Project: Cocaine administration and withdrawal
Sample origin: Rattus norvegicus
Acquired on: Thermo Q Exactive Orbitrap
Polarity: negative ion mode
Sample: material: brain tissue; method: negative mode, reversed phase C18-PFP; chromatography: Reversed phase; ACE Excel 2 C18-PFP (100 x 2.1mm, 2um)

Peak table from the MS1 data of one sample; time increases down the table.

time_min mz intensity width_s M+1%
2.78 843.5 7.4e3 3 -
2.78 803.1 6.5e3 2 -
2.78 631.3 6.3e3 3 58
2.78 794.1 6.2e3 4 -
2.78 848.3 1.0e4 2 -
2.79 969.1 8.6e3 2 56
2.80 911.4 1.1e4 2 -
2.80 388.1 7.1e3 2 -
2.81 305.1 6.7e3 2 29
2.82 410.3 2.6e4 2 28
2.82 413.5 1.0e4 2 -
2.82 839.1 6.8e3 7 -
2.82 736.2 1.3e4 3 42
2.83 265.1 5.2e4 2 17
2.83 379.2 2.2e4 2 -
2.84 739.1 2.5e4 2 28
2.84 263.1 2.4e4 2 26
2.84 359.2 2.3e4 2 -
2.84 229.1 9.9e3 2 -
2.85 574.2 2.0e4 2 44
2.85 522.1 1.4e4 4 36
2.85 596.3 7.2e3 3 45
2.85 953.8 6.8e3 3 -
2.86 515.3 1.0e4 2 32
2.86 807.6 6.3e3 2 71
2.86 887.2 6.1e3 2 -
2.86 543.4 1.2e4 2 -
2.87 206.0 2.8e4 2 17
2.87 337.2 2.0e4 2 -
2.88 350.1 2.5e4 2 22
2.88 699.1 2.4e4 2 34
2.88 785.9 1.4e4 3 32
2.88 959.6 1.4e4 3 -
2.88 721.0 7.8e3 2 -
2.88 340.2 7.3e3 4 -
2.88 465.3 7.3e3 3 -
2.89 388.1 8.6e3 3 -
2.89 698.6 7.0e3 3 -
2.89 336.1 3.5e4 2 -
2.89 859.1 1.2e4 2 -
2.89 441.2 1.1e4 2 39
2.89 318.4 9.9e3 2 -
2.89 346.2 7.8e3 2 -
2.89 870.4 6.2e3 5 -
2.89 547.0 6.1e3 3 -
2.90 330.1 3.2e4 2 19
2.90 422.1 2.8e4 3 -
2.90 894.3 2.5e4 3 47
2.90 640.0 2.3e4 3 22
2.90 915.1 1.5e4 2 58
2.90 332.1 1.3e4 2 -
2.90 275.2 1.1e4 2 -
2.90 439.2 1.1e4 2 -
2.90 909.1 8.6e3 3 53
2.90 437.1 8.3e3 2 -
2.90 864.0 8.0e3 2 -
2.90 948.9 7.9e3 2 -
2.90 737.4 6.9e3 4 -
2.90 240.2 6.8e3 3 -
2.91 692.0 4.1e4 2 45
2.91 622.1 3.0e4 2 47
2.91 519.8 2.8e4 2 39
2.91 843.0 2.0e4 3 56
2.91 842.0 1.9e4 3 -
2.91 328.3 1.8e4 3 29
2.91 660.1 1.6e4 3 45
2.91 428.3 1.6e4 2 -
2.91 540.2 1.5e4 2 54
2.91 694.0 1.5e4 3 45
2.91 840.1 1.5e4 2 -
2.91 258.2 1.3e4 2 -
2.91 456.3 1.3e4 2 -
2.91 892.9 1.3e4 2 -
2.91 844.8 1.1e4 3 -
2.91 378.1 1.1e4 2 -
2.91 662.1 1.1e4 2 46
2.91 479.2 1.0e4 2 -
2.91 881.1 9.7e3 2 43
2.91 857.9 8.3e3 4 -
2.91 912.7 8.3e3 3 -
2.91 787.7 8.1e3 3 -
2.91 643.1 8.0e3 3 60
2.91 943.1 8.0e3 3 76
2.91 643.9 7.3e3 4 -
2.91 717.6 7.2e3 4 -
2.91 851.6 7.2e3 3 87
2.91 854.8 6.7e3 2 -
2.91 871.0 6.7e3 5 63
2.91 421.1 5.1e4 2 -
2.91 823.0 4.7e4 2 36
2.91 181.1 4.3e4 2 14
2.91 302.2 3.5e4 2 -
2.91 841.0 2.8e4 2 85
2.91 183.1 2.3e4 2 -
2.91 423.1 2.2e4 2 -
2.91 953.1 1.9e4 3 -
2.91 858.6 1.7e4 4 -
2.91 839.0 1.7e4 3 -
2.91 824.9 1.5e4 2 53
2.91 509.4 1.4e4 2 53
2.91 906.2 1.4e4 3 -
2.91 636.1 1.2e4 1 -
2.91 895.6 1.2e4 2 48
2.91 638.1 1.2e4 3 -
2.91 845.2 1.1e4 2 -
2.91 657.7 9.9e3 3 49
2.91 942.8 8.6e3 4 70
2.91 634.3 8.6e3 3 63
2.91 987.2 8.5e3 2 -
2.91 965.2 8.4e3 2 -
2.91 282.1 7.9e3 3 -
2.91 235.2 7.8e3 2 -
2.91 594.1 7.6e3 2 -
2.91 919.7 7.4e3 4 -
2.91 832.0 6.8e3 2 -
2.91 851.0 6.8e3 5 -
2.91 847.1 6.7e3 2 -
2.91 926.3 6.6e3 2 -
2.91 545.3 6.1e3 3 -
2.91 671.9 6.1e3 4 -
2.92 735.3 1.4e4 3 -
2.92 560.2 1.3e4 4 -
2.92 933.7 1.1e4 2 49
2.92 804.0 1.1e4 2 -
2.92 749.9 1.1e4 2 65
2.92 809.2 1.1e4 3 -
2.92 756.3 9.5e3 2 -
2.92 243.9 9.1e3 2 -
2.92 861.2 9.0e3 3 -
2.92 833.0 8.0e3 6 45
2.92 631.3 8.0e3 3 -
2.92 805.4 7.3e3 2 63
2.92 964.1 6.9e3 2 -
2.92 281.3 6.4e3 3 -
2.92 917.9 6.2e3 2 -
2.92 339.2 6.2e3 2 -
2.93 922.6 3.7e4 2 34
2.93 445.9 3.3e4 2 20
2.93 581.1 3.0e4 2 32
2.93 583.1 2.9e4 2 22
2.93 958.7 2.0e4 1 -
2.93 956.8 1.7e4 3 46
2.93 272.1 1.4e4 2 23
2.93 559.0 1.4e4 3 -
2.93 945.5 1.2e4 2 87
2.93 734.1 1.1e4 3 -
2.93 982.1 1.1e4 2 -
2.93 438.2 1.1e4 3 -
2.93 780.9 9.4e3 2 -
2.93 760.2 8.3e3 3 -
2.93 452.2 7.1e3 2 -
2.93 459.3 7.1e3 5 -
2.93 394.2 6.9e3 3 -
2.93 980.9 6.8e3 5 -
2.93 866.0 6.8e3 3 -
2.93 484.4 6.7e3 2 -
2.93 986.1 6.5e3 5 -
2.93 801.9 6.4e3 2 -
2.93 830.7 6.3e3 2 -
2.93 466.1 6.3e3 5 -
2.93 371.1 2.7e4 2 22
2.93 202.1 1.3e4 4 -
2.93 559.8 1.2e4 2 -
2.93 560.9 1.1e4 2 -
2.93 848.9 7.5e3 4 -
2.93 921.8 7.4e3 3 -
2.93 679.9 7.3e3 3 -
2.93 628.1 7.3e3 3 -
2.93 758.1 6.6e3 2 -
2.93 960.0 6.5e3 1 63
2.93 562.3 6.4e3 4 -
2.93 770.2 6.1e3 6 -
2.94 900.1 4.4e4 2 28
2.94 782.7 1.6e4 2 -
2.94 988.7 1.0e4 2 -
2.94 966.1 7.6e3 4 51
2.94 731.9 7.5e3 2 71
2.94 968.1 6.5e3 5 -
2.94 271.4 6.4e3 4 -
2.95 745.2 4.5e4 4 33
2.95 270.0 2.6e4 3 -
2.95 338.2 1.7e4 2 -
2.95 747.2 1.7e4 4 -
2.95 888.9 1.7e4 3 -
2.95 340.2 6.8e3 2 -
2.95 660.7 6.6e3 2 -
2.95 920.2 6.6e3 6 58
2.96 743.1 4.6e4 3 -
2.96 888.5 2.7e4 4 35
2.96 786.5 7.4e3 3 -
2.96 884.3 6.2e3 6 -
2.96 720.3 2.7e4 4 -
2.96 381.9 2.2e4 3 -
2.96 764.9 1.0e4 3 55
2.96 384.1 7.4e3 5 -
2.97 601.8 1.4e4 2 43
2.97 604.0 1.1e4 2 -
2.97 767.0 1.0e4 4 49
2.97 787.1 8.9e3 3 54
2.97 458.0 8.6e3 6 -
